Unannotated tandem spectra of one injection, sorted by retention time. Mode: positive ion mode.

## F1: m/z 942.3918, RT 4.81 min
110.0689 33.1
147.0775 17.7
158.0438 20.5
185.0860 19.1
213.0942 18.5
231.0592 28.0
273.0616 19.5
298.1405 19.5
369.1227 17.5
388.1004 36.0
389.0972 23.4
395.2234 18.1
473.1809 30.9
501.1790 36.0
502.1877 18.1
571.2844 19.3
572.2200 100.0
573.2205 33.1
643.2486 38.4
644.2515 20.5
752.3563 17.9
814.9340 20.3
824.3582 19.3
824.9278 20.7
856.3864 22.6
872.9444 19.1
904.4893 24.0
942.3807 31.7

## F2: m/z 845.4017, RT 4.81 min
129.1004 49.4
136.0754 31.1
145.0577 31.1
155.0790 26.9
157.1325 27.1
186.1251 27.9
187.1042 49.4
201.1078 33.8
229.1545 27.7
260.0869 63.5
283.1741 73.1
286.1391 26.9
331.1279 38.8
356.1527 28.4
382.2444 33.3
402.1612 85.2
403.1697 32.6
449.1863 48.9
450.1906 30.4
470.2094 34.8
515.2446 46.7
516.2496 27.1
532.3066 29.6
577.2917 29.6
614.3046 32.1
731.3540 100.0
732.3544 45.2
733.3582 30.4

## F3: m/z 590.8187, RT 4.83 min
102.0536 17.5
120.0801 47.2
129.1015 100.0
136.0734 26.7
159.0912 32.4
185.1293 18.6
187.1050 23.8
187.1471 19.6
194.1309 17.3
199.0727 20.5
209.0954 22.0
212.1013 18.9
226.1487 17.8
228.1017 17.5
229.1147 22.2
237.1207 23.6
240.1817 20.9
244.1583 20.7
245.0895 19.3
320.1499 17.7
325.1844 18.0
357.2134 26.5
377.2160 26.7
468.2666 17.5
477.9589 21.4
480.2782 17.7
490.7704 18.7
532.2424 18.6

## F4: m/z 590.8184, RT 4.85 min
102.0527 26.0
110.0691 28.8
120.0800 33.8
129.1008 100.0
136.0748 29.9
141.1016 26.5
171.0767 20.0
183.1462 19.8
185.1251 20.0
189.0844 23.4
195.0777 21.7
198.1250 17.9
199.0695 28.8
199.1797 20.6
201.1233 23.2
209.0926 17.4
212.1040 21.5
217.0897 23.5
227.1041 18.3
231.0887 17.8
233.1627 19.8
237.1209 17.6
240.1366 26.4
257.1979 23.4
342.0889 18.7
427.1741 19.6
501.2004 18.1
547.3225 18.9

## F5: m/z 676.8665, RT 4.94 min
115.0903 28.1
120.0812 46.8
129.1023 47.6
136.0748 32.4
147.1108 41.8
169.1323 48.6
187.1453 42.3
195.1098 41.8
197.1270 100.0
215.1406 59.0
228.1702 26.8
233.1265 74.9
238.1227 26.3
252.0928 46.8
261.1263 29.4
312.1526 57.5
313.1671 27.1
318.1205 31.4
344.1648 50.6
359.2000 26.3
362.1722 65.8
363.1692 26.1
431.2256 30.4
451.1972 28.1
460.2164 29.4
628.3434 28.1
658.3024 34.2
676.8697 73.4

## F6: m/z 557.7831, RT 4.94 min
110.0713 41.4
111.0732 24.7
120.0800 81.5
129.1025 100.0
130.1040 33.3
136.0764 34.6
155.1171 24.1
173.0910 24.9
183.1490 40.7
185.1299 22.6
217.0836 47.1
217.1357 23.0
231.0919 21.6
233.1593 31.3
242.1869 28.4
245.0771 47.1
259.0930 23.5
285.1341 24.5
314.1391 29.0
314.1733 43.2
326.1737 22.8
370.1506 29.8
374.1220 46.5
388.1615 26.1
431.2426 34.6
443.1788 26.3
471.2986 21.2
518.2719 32.3

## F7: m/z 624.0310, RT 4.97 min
393.9695 3.2
413.9748 2.2
415.9695 2.4
455.9858 3.6
475.9914 2.3
477.9884 5.3
540.0053 12.4
558.0153 5.2
622.0285 100.0
624.0345 3.7

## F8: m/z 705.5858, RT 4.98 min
110.0710 29.4
120.0821 44.8
126.0873 31.2
127.0591 26.8
129.1012 100.0
130.0490 27.1
136.0759 34.4
141.0641 32.0
155.0762 34.6
157.1302 37.5
159.0801 46.4
167.0887 26.3
171.1119 30.7
175.1209 30.0
183.1448 30.2
187.0701 38.3
201.1195 40.4
215.1375 49.5
226.1176 39.1
226.1540 26.6
231.1145 32.0
244.1730 29.7
284.1552 25.8
328.1621 28.9
330.1677 25.3
504.8016 33.3
600.3467 25.3
644.3267 28.9

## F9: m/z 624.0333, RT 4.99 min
393.9695 2.8
415.9706 2.1
455.9858 2.4
475.9915 3.0
477.9874 4.8
540.0057 12.4
558.0138 4.4
622.0286 100.0
624.0349 3.3

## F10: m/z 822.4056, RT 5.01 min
110.0712 25.4
120.0787 18.9
129.1020 22.9
146.0659 18.3
157.1361 17.6
174.0557 27.7
187.1034 19.3
201.1230 19.6
211.1459 15.4
245.0791 47.5
279.1317 18.7
283.1766 17.7
298.1399 27.3
303.1034 39.2
352.1998 15.7
409.1744 22.6
418.1303 46.4
435.2433 19.3
457.2479 20.4
457.7513 15.7
519.2730 17.5
564.2842 22.6
564.8196 15.7
601.2465 17.9
618.2501 16.9
663.3506 43.6
776.4286 19.8
822.4036 100.0

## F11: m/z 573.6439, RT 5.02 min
104.0491 24.6
110.0682 35.0
127.0825 24.4
129.1023 46.1
132.0837 27.6
136.0729 100.0
137.0761 25.2
142.0857 31.7
157.1329 28.9
159.0905 20.9
169.1327 21.1
173.1257 26.3
175.1215 25.9
187.1064 87.2
190.1227 26.3
195.0864 22.6
213.0839 27.4
221.0943 23.5
235.1457 42.4
263.1398 20.0
302.1279 23.0
305.1833 23.3
325.1273 20.9
429.1559 20.2
460.2910 25.2
466.9023 20.9
537.2470 23.3
557.8055 28.5

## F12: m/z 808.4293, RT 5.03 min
110.0698 19.6
120.0807 25.1
136.0768 17.6
157.1301 22.4
169.0940 17.0
183.1462 19.0
187.1059 100.0
188.1116 17.6
197.1273 16.6
213.0993 16.5
215.1384 18.3
388.2279 14.8
437.1967 17.4
462.2725 17.4
470.2325 16.1
528.3184 18.9
554.2574 15.3
560.2610 16.1
564.2974 21.3
577.7801 16.3
580.9708 15.3
590.3046 23.5
592.2549 16.1
613.8467 20.3
614.3346 38.1
745.2027 15.0
745.3983 18.1
793.8635 17.4

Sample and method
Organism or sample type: Mus musculus
MS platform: maXis
Preparation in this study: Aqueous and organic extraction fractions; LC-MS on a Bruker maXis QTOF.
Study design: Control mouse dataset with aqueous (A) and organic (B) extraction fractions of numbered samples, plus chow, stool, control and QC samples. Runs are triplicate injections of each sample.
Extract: aqueous
Dataset: Mouse dataset
